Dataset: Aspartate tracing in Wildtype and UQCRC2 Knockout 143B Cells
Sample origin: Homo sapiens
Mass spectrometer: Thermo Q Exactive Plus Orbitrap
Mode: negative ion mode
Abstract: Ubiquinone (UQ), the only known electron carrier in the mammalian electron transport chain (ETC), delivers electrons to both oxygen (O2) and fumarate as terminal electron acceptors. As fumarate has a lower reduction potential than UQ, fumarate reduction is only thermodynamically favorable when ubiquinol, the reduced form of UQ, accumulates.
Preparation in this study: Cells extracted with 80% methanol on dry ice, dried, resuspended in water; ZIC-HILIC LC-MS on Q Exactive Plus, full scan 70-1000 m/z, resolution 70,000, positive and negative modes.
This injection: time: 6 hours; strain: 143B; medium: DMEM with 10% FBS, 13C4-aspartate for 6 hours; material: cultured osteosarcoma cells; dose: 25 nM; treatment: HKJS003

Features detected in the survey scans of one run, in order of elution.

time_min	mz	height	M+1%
14.27	76.990	3.9e4	-
14.27	181.086	3.8e4	-
14.27	183.066	3.1e4	-
14.27	228.088	3.1e4	-
14.27	127.050	3.1e4	-
14.29	121.051	9.5e4	-
14.32	131.034	9.8e4	-
14.32	175.061	6.9e4	-
14.32	107.024	5.3e4	-
14.32	186.077	5.3e4	-
14.32	124.050	5.1e4	-
14.32	151.075	3.6e4	-
14.32	123.019	2.4e4	-
14.34	157.128	5.3e4	-
14.34	198.923	2.7e4	-
14.34	198.917	2.3e4	-
14.34	139.050	2.3e4	-
14.37	141.091	2.3e5	-
14.37	255.245	4.0e4	-
14.37	156.065	3.9e4	-
14.37	108.019	3.6e4	-
14.37	216.915	3.1e4	-
14.37	214.188	2.3e4	-
14.39	150.055	2.5e4	-
14.39	130.058	2.3e4	-
14.42	214.070	3.8e4	-
14.44	197.154	3.3e4	-
14.46	157.129	5.8e4	-
14.46	133.086	2.5e4	-
14.49	127.014	3.8e4	-
14.49	178.883	3.6e4	-
14.49	144.065	3.2e4	-
14.51	145.051	2.0e5	-
14.51	134.035	1.3e5	-
14.51	91.029	1.3e5	-
14.51	121.051	1.2e5	-
14.51	136.050	1.2e5	-
14.51	131.035	1.2e5	-
14.51	118.040	9.7e4	-
14.51	157.051	9.1e4	-
